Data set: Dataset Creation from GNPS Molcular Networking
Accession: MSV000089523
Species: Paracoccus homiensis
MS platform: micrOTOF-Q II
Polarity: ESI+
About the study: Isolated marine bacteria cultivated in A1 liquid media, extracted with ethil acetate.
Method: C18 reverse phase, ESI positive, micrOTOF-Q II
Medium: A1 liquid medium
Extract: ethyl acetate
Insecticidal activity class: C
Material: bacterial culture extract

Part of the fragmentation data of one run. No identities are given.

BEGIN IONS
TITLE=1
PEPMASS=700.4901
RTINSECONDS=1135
102.087 24
112.040 5
269.113 7
284.260 15
289.163 5
313.102 9
318.200 100
319.206 13
320.179 13
334.193 6
367.286 6
383.287 47
384.284 9
400.198 5
401.232 7
501.403 8
583.406 21
584.403 5
666.316 9
667.310 5
698.346 15
700.483 61
END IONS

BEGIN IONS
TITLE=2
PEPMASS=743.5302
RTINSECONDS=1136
100.040 6
102.089 18
284.259 8
361.244 100
362.249 19
383.289 22
401.242 11
443.246 6
479.164 6
501.394 6
583.405 87
584.407 33
585.408 12
743.525 56
END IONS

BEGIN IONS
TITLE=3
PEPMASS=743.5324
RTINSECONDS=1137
100.036 11
102.089 18
201.125 4
284.257 10
361.243 94
362.245 23
383.289 25
384.301 8
401.234 11
443.243 7
501.398 6
583.404 100
584.411 32
585.411 7
743.526 66
END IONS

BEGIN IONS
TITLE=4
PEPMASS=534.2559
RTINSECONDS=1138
121.108 15
130.074 13
155.068 100
259.112 13
294.127 12
300.078 11
307.132 14
327.143 76
328.138 16
345.157 72
395.102 12
404.116 15
413.167 13
414.299 14
431.202 14
432.185 20
472.081 12
481.328 17
515.113 14
531.321 16
532.146 14
532.320 16
END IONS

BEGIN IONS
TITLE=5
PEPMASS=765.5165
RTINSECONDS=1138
280.142 2
323.248 2
330.118 1
337.196 2
350.217 3
365.217 16
366.216 2
382.213 1
393.208 4
394.208 2
405.265 2
423.258 3
425.231 2
446.060 2
453.187 2
465.238 2
523.380 3
565.324 4
566.326 2
623.386 2
763.513 2
765.508 100
END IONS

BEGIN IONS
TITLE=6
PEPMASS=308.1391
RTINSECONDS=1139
103.044 37
105.064 40
106.055 44
119.094 50
120.043 41
129.985 42
142.078 50
149.013 44
232.971 44
247.082 38
250.107 40
252.199 39
261.007 44
270.144 48
277.006 38
277.099 51
280.131 47
281.138 66
289.182 38
292.213 39
305.290 50
306.310 100
END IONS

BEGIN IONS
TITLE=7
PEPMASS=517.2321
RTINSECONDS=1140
130.066 100
283.103 48
300.097 43
312.117 79
318.025 59
330.118 54
337.116 50
337.185 51
351.998 41
358.128 51
359.103 58
367.069 45
374.097 45
401.226 57
437.140 46
460.271 47
469.028 41
471.095 46
479.109 41
499.157 48
501.199 67
515.295 70
END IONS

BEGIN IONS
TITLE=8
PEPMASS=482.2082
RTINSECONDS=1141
106.064 5
130.065 100
131.065 17
132.047 4
260.101 5
261.101 87
262.105 23
266.122 5
289.090 9
293.127 23
294.129 7
321.121 64
322.129 13
353.148 22
354.146 5
411.328 4
END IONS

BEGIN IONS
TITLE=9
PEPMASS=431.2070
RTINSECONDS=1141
105.069 96
107.097 32
130.061 24
133.070 73
267.166 36
275.126 25
351.259 30
361.229 22
369.132 22
370.123 23
371.137 100
383.982 21
384.145 87
385.144 33
397.299 29
411.307 21
412.283 21
413.287 45
415.262 21
416.308 23
429.192 46
429.293 92
END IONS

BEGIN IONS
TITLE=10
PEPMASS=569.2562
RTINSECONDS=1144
120.039 6
130.063 53
145.048 14
160.074 23
249.104 5
259.109 6
274.030 7
281.126 100
282.135 13
294.058 5
309.211 5
322.122 7
348.168 7
371.091 5
376.066 6
398.327 6
408.033 14
409.015 5
525.295 5
535.140 5
551.184 6
567.135 9
END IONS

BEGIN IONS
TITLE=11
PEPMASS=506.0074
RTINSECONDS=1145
123.024 5
124.034 4
246.008 10
261.007 100
262.009 12
263.004 10
506.005 41
END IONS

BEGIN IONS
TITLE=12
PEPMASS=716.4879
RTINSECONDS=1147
100.037 11
102.089 23
284.258 10
334.196 81
335.200 15
383.290 53
384.292 14
401.238 15
501.397 5
575.501 6
583.405 100
584.410 36
585.413 5
716.480 48
END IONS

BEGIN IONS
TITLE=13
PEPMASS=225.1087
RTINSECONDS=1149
95.080 5
107.077 5
109.066 5
115.053 100
116.056 11
117.060 5
128.048 5
140.050 15
142.063 11
153.058 5
168.073 9
169.076 8
178.068 4
205.087 5
206.084 11
207.086 6
END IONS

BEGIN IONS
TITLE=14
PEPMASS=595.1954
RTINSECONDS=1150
100.074 44
130.068 51
160.074 82
259.118 30
273.092 19
274.098 22
277.104 20
306.102 22
307.123 20
339.263 18
357.276 41
404.096 100
405.089 39
422.054 36
431.113 23
465.098 32
466.165 34
489.085 18
494.223 21
581.229 23
593.352 30
595.197 59
END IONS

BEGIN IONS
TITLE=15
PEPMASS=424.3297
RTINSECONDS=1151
95.087 12
97.059 9
99.074 9
105.031 31
109.096 10
115.079 25
117.084 24
121.026 10
157.136 10
280.143 99
281.136 13
308.138 24
335.272 46
345.114 9
353.279 100
354.289 15
355.265 16
371.297 43
372.296 11
389.257 9
407.296 81
408.301 17
END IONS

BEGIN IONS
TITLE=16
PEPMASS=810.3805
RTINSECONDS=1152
327.145 42
345.153 87
346.155 36
363.162 44
413.177 20
431.190 100
432.195 55
449.201 39
450.202 22
517.227 61
518.232 51
535.235 24
603.263 35
604.265 26
622.274 19
689.290 17
690.303 19
707.307 24
708.316 21
793.343 22
794.352 29
810.375 66
END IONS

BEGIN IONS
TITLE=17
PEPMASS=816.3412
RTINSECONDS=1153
281.097 30
282.101 12
283.105 5
299.104 7
300.114 4
367.132 18
368.139 13
369.147 8
385.148 6
386.146 3
453.178 12
454.171 13
455.183 4
471.177 4
472.183 3
539.211 2
540.211 8
541.205 3
559.234 3
626.251 4
713.275 3
816.336 100
END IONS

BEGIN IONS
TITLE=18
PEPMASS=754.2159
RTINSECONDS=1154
160.076 60
161.071 8
261.006 81
262.006 16
263.002 12
335.139 82
336.140 25
347.129 17
361.251 8
408.070 55
409.083 16
420.075 100
421.081 41
422.075 9
448.067 24
449.080 9
494.202 9
496.227 16
497.225 7
595.140 9
752.434 15
754.213 28
END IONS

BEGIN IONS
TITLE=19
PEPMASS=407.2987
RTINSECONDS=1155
91.047 7
97.064 5
109.059 5
115.072 11
119.083 5
121.093 5
256.099 7
269.038 5
289.094 5
325.226 5
343.273 5
355.261 100
356.258 9
357.269 10
359.056 5
361.055 5
362.094 5
363.107 5
371.260 6
372.257 6
373.271 14
389.267 5
END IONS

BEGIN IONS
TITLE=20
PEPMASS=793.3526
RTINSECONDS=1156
130.068 9
155.070 9
274.183 11
300.096 10
327.143 32
345.152 100
346.151 24
363.164 23
369.131 10
387.198 9
413.168 21
426.031 11
431.188 60
432.193 38
447.209 9
449.194 17
484.229 11
517.232 36
519.262 10
604.269 15
606.563 13
621.286 20
END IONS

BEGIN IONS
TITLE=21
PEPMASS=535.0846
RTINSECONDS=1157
261.006 10
276.016 4
371.073 3
383.327 4
390.029 80
391.032 16
392.025 11
473.125 4
533.255 3
535.082 100
END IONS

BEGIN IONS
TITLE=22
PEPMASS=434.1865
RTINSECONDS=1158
115.051 19
116.049 7
117.056 6
130.066 22
142.066 24
144.074 7
160.073 4
256.097 16
257.106 31
258.109 8
259.121 100
260.125 26
271.118 9
273.135 8
315.107 4
317.129 44
318.134 7
387.105 4
END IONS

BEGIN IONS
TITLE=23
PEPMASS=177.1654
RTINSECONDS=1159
100.078 30
104.045 42
106.040 89
118.063 100
131.066 58
143.051 34
END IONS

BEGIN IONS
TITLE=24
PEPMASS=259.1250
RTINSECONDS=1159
90.999 25
91.061 28
92.053 23
93.061 34
95.079 65
97.005 20
99.076 61
100.079 20
106.084 24
108.087 25
109.062 100
115.049 23
120.086 27
121.103 24
124.081 27
128.048 26
130.061 26
132.090 20
133.108 22
167.110 26
244.100 24
259.122 88
END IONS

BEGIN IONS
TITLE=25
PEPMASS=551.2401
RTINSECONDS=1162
259.087 2
261.011 4
261.098 3
271.087 3
275.098 2
276.115 3
284.090 2
290.104 5
291.112 2
303.108 5
315.112 3
316.116 2
324.260 2
410.116 4
430.191 4
489.202 10
490.198 5
501.202 3
533.225 10
534.226 2
549.299 3
551.237 100
END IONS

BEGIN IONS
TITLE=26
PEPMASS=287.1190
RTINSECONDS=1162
91.060 12
96.087 12
103.058 7
107.089 8
115.051 100
116.047 80
119.078 7
123.123 9
130.070 14
133.082 7
134.098 11
142.075 13
143.080 9
160.070 14
260.128 16
261.092 17
261.751 4
268.151 11
268.979 6
271.209 10
285.190 17
287.123 62
END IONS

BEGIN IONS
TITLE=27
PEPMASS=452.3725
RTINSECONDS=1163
105.066 26
107.090 15
109.094 14
121.097 24
258.110 18
259.123 27
287.105 14
317.128 36
319.166 13
360.067 14
363.312 56
381.311 47
382.316 17
383.297 19
390.046 15
399.318 100
400.323 33
407.044 15
417.336 37
423.110 19
425.328 14
450.288 24
END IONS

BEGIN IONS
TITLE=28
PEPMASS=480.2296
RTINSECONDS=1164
117.055 24
118.061 4
130.064 53
131.066 6
132.075 6
142.065 4
145.053 56
146.054 6
160.076 100
161.080 10
END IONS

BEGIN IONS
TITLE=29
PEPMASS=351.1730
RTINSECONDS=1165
95.072 22
105.074 34
107.048 41
109.096 47
115.046 23
117.057 100
261.015 30
268.022 22
271.040 34
281.228 37
282.106 37
285.135 20
291.110 26
297.214 25
299.232 43
305.179 32
316.215 21
319.039 56
333.290 21
335.162 23
340.100 45
349.172 24
END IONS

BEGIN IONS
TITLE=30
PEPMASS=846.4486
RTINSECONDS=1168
119.084 46
120.087 9
135.081 9
281.134 4
415.208 100
416.214 90
417.215 18
432.237 18
433.239 16
437.189 14
END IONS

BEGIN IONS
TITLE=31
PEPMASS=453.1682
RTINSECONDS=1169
95.084 7
100.072 5
105.067 13
107.077 8
130.068 4
355.263 100
356.267 26
357.263 5
373.270 11
394.270 9
395.284 6
401.269 47
402.273 12
414.263 5
419.165 7
422.260 7
425.337 6
453.167 33
END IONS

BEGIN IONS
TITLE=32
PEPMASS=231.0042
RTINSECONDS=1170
91.046 38
92.972 65
93.981 22
95.080 25
95.999 39
97.010 100
97.997 21
108.000 24
109.014 52
110.017 20
111.023 19
112.023 26
114.967 25
115.048 12
116.065 18
122.017 20
130.062 16
133.073 18
145.099 27
150.107 20
155.013 24
215.971 23
END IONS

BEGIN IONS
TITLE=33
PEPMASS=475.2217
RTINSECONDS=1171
130.065 100
131.068 8
346.163 35
347.160 7
440.347 10
END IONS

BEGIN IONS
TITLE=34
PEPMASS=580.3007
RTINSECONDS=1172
119.088 27
305.152 33
327.113 31
328.126 21
340.228 25
341.126 20
345.147 54
346.159 20
373.172 27
391.027 20
391.205 32
401.148 94
402.141 29
431.198 23
437.168 25
453.184 36
477.231 34
529.181 43
538.131 20
560.206 100
561.220 45
562.199 38
END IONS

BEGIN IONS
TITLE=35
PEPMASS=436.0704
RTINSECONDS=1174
117.058 12
120.083 11
130.062 8
261.005 11
280.043 7
300.048 10
308.046 12
324.056 8
328.043 36
330.041 9
341.018 15
342.022 28
343.017 8
344.031 12
356.039 100
357.047 57
358.050 38
376.039 9
389.020 22
404.042 51
405.053 11
406.053 8
END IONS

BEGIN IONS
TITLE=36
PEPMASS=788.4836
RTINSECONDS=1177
105.072 21
107.082 10
121.062 22
133.093 8
279.994 9
318.025 8
338.123 8
356.111 10
360.132 16
367.128 8
400.135 8
402.021 8
427.179 8
441.192 9
453.155 25
458.091 8
665.368 9
717.475 12
771.474 17
772.461 15
773.430 10
788.473 100
END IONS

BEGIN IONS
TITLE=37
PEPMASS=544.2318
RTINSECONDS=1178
101.054 6
130.060 9
265.018 9
291.112 8
298.001 18
313.203 6
315.113 8
335.154 7
338.140 10
348.171 6
350.147 13
410.125 9
411.151 8
411.300 8
464.009 7
465.019 8
525.221 6
526.351 7
527.324 6
542.118 11
542.239 11
544.227 100
END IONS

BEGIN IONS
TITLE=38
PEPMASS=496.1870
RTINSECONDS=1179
259.084 6
260.093 54
261.102 13
305.088 19
306.093 4
319.041 4
327.109 5
358.137 7
373.111 9
374.125 23
386.121 21
387.128 28
387.268 5
418.151 4
433.122 4
436.163 80
437.168 21
438.158 5
446.149 100
447.151 27
478.167 5
END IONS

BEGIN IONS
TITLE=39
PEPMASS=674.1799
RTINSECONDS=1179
130.063 11
160.073 30
261.010 100
263.008 25
267.124 11
277.007 15
298.034 12
303.127 11
305.114 14
355.254 12
378.940 12
383.106 15
399.151 12
408.069 14
420.070 80
421.059 20
422.064 20
445.102 13
671.486 18
672.176 18
672.354 16
672.503 13
END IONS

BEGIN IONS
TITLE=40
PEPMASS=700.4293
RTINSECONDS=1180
105.068 32
106.071 14
121.064 25
134.061 6
286.100 8
302.207 6
304.184 6
310.232 10
318.198 6
358.196 11
372.059 6
385.241 6
411.155 8
413.260 15
429.156 8
499.422 7
639.374 7
667.314 6
683.406 45
684.400 14
698.493 29
700.430 100
END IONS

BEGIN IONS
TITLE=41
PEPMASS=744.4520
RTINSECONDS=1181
102.083 11
105.082 17
106.079 14
121.076 10
292.126 16
331.066 11
347.224 17
350.181 15
357.176 11
395.116 11
422.061 15
429.149 69
430.152 13
459.050 17
556.242 12
597.410 19
727.151 15
727.427 37
741.495 14
742.164 21
742.527 13
744.447 100
END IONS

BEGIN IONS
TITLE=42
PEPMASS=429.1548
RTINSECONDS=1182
105.080 4
107.092 4
114.088 2
119.082 3
257.086 2
281.099 13
283.097 3
301.999 5
318.022 4
319.020 3
320.019 2
343.119 18
344.111 4
370.106 2
383.157 2
400.208 3
409.061 3
413.299 3
415.192 3
427.052 3
427.317 5
429.152 100
END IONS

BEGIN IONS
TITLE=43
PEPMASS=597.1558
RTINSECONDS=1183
91.049 5
117.051 9
145.050 6
160.078 11
258.088 6
261.008 21
275.025 16
276.027 7
310.235 100
311.239 22
331.185 5
333.108 6
392.050 9
451.200 6
517.127 7
521.116 6
565.123 10
579.177 6
581.211 5
595.171 9
595.397 6
597.158 72
END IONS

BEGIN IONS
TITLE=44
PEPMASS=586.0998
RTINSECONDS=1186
278.075 3
292.098 2
386.084 2
391.076 2
400.061 4
401.065 2
402.072 2
414.067 4
415.078 2
418.065 4
419.060 2
420.057 2
432.031 2
433.039 3
434.073 2
446.050 2
452.042 2
466.063 4
568.084 12
569.080 4
570.087 3
586.094 100
END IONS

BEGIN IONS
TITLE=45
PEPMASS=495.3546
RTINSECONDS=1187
117.058 6
130.068 12
145.051 6
146.058 6
160.075 6
260.119 4
278.126 4
303.181 7
346.115 4
358.089 4
372.070 5
379.100 4
389.164 4
390.074 4
395.143 5
404.119 9
418.148 5
419.152 4
425.337 4
466.228 4
478.274 4
495.352 100
END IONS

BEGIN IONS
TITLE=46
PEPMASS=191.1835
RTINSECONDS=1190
91.049 100
93.066 36
103.058 36
104.021 13
104.968 10
105.075 65
107.079 81
109.052 19
117.064 83
119.052 21
120.082 22
121.959 8
131.072 31
133.103 19
134.114 5
135.081 19
145.115 10
157.060 15
END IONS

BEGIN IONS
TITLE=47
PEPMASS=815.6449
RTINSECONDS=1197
280.144 37
281.152 6
308.137 7
326.149 21
327.150 7
351.302 11
352.310 8
357.278 8
369.312 56
370.317 34
371.323 8
387.324 100
388.325 58
389.335 7
393.034 5
405.335 4
406.324 5
425.218 42
426.215 9
426.317 6
END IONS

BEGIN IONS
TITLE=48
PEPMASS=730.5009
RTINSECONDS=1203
100.037 9
102.088 18
280.139 5
283.122 4
298.272 18
299.276 5
326.146 14
334.196 100
335.202 11
397.306 53
398.306 17
401.237 9
416.199 6
515.419 5
597.421 98
598.426 40
599.422 7
730.498 59
END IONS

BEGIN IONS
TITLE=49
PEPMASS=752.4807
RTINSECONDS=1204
280.143 7
281.148 2
310.147 2
323.187 1
326.151 9
327.151 8
328.152 2
332.282 5
337.239 5
338.174 6
355.178 2
405.219 2
423.220 2
425.228 3
437.302 3
438.178 2
438.301 1
510.231 2
538.283 4
539.288 5
750.446 1
752.475 100
END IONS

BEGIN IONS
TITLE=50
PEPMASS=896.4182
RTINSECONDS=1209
281.103 39
345.146 52
346.163 30
364.184 24
367.134 100
385.143 36
431.190 38
453.173 83
478.344 38
517.236 24
518.232 34
519.226 26
536.234 37
539.213 57
557.213 28
605.269 28
625.257 37
690.313 26
795.372 24
880.384 41
881.388 48
882.388 32
END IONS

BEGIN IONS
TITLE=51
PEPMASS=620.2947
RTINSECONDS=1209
130.071 6
155.070 27
280.150 8
307.186 7
327.142 100
328.139 16
337.234 13
345.157 79
346.149 8
413.174 20
414.148 7
431.194 42
432.205 18
483.127 16
484.129 14
485.125 9
499.214 21
517.228 24
600.399 7
603.260 11
604.242 8
620.296 21
END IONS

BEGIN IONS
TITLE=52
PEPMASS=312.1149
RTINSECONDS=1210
96.078 1
103.048 1
107.067 1
111.114 1
115.058 2
120.044 1
140.051 27
141.047 3
167.061 7
181.080 1
188.213 1
260.202 1
261.173 1
265.177 2
266.155 1
277.139 2
283.199 1
295.199 1
295.302 1
296.186 1
310.340 5
312.113 100
END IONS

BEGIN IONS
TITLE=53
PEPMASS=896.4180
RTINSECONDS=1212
281.099 58
299.108 26
327.148 27
345.156 54
346.152 34
367.135 100
385.138 37
432.191 48
433.206 20
450.200 38
453.171 86
518.229 44
519.232 48
539.211 49
604.269 43
605.272 33
625.238 21
643.271 22
690.303 32
691.311 23
794.336 28
881.389 36
END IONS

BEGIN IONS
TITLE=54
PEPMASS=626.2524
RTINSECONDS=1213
160.083 2
259.110 3
281.097 16
289.100 3
300.186 4
336.155 2
367.130 17
368.133 5
381.042 4
381.149 2
415.009 5
415.276 5
416.138 2
446.251 2
453.169 11
539.215 7
607.206 2
607.422 2
612.207 2
619.219 2
624.220 4
626.250 100
END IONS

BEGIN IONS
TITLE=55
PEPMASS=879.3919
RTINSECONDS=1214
275.115 38
316.124 30
346.157 100
381.122 30
393.037 32
397.291 34
430.198 30
431.187 45
433.170 38
436.132 32
443.115 37
445.255 33
449.141 54
459.354 31
490.129 34
492.114 32
527.336 32
535.229 48
537.209 41
685.238 32
722.090 32
751.135 33
END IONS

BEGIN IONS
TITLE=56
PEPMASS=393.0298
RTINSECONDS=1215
269.028 4
273.004 8
274.004 4
275.015 3
297.036 3
301.000 11
302.007 6
303.007 4
317.030 4
318.040 6
330.006 4
331.007 10
332.017 3
334.977 3
344.041 5
345.024 8
346.033 9
347.033 3
350.011 8
351.012 3
365.036 3
393.026 100
END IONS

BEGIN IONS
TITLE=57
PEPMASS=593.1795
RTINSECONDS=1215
117.060 4
160.076 34
350.158 4
354.079 7
372.066 4
402.083 100
403.082 28
404.085 7
561.149 8
593.173 60
END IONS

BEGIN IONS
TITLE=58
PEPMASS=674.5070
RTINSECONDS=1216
115.073 7
117.087 10
291.215 36
292.220 6
330.097 4
335.025 4
337.234 5
349.255 22
383.173 4
407.297 15
410.148 4
425.324 4
428.144 4
466.346 6
483.343 4
501.143 4
550.199 4
657.475 70
658.484 23
659.476 4
671.331 5
674.503 100
END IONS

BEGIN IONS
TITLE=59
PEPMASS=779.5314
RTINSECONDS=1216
160.081 2
293.077 2
312.982 2
337.281 2
350.141 3
365.212 10
382.200 2
388.162 3
388.312 3
389.176 3
393.199 3
410.336 2
437.289 3
465.237 2
520.297 4
521.310 2
538.397 3
565.335 3
566.340 4
637.392 4
735.534 3
779.522 100
END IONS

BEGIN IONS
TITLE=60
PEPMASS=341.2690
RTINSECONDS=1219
107.079 29
115.053 15
118.962 16
133.080 31
141.084 14
262.108 14
263.164 18
264.125 13
280.117 17
281.107 19
292.139 15
295.054 17
295.208 15
296.043 15
296.294 100
302.012 16
309.203 14
316.142 25
322.136 23
322.262 26
324.261 29
339.261 24
END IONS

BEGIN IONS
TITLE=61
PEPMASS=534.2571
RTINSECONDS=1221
120.041 7
130.067 6
155.072 54
173.078 5
241.105 7
259.117 10
274.086 6
327.143 69
328.146 11
345.151 100
346.157 19
353.146 4
413.179 14
431.189 59
432.197 9
517.225 49
518.228 18
534.256 23
END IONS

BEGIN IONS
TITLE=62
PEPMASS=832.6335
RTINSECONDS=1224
319.237 5
337.251 10
338.256 8
369.278 90
370.282 63
371.285 9
387.288 46
388.292 33
389.296 5
405.299 20
406.301 12
423.311 13
424.309 9
440.336 100
441.340 72
442.340 13
815.605 6
816.605 9
END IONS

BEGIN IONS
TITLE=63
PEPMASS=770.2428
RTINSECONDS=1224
160.075 26
161.079 4
261.007 46
262.015 6
263.003 5
319.141 3
351.176 6
357.276 10
420.076 39
421.075 10
422.079 6
510.238 70
511.238 26
512.239 4
770.239 100
END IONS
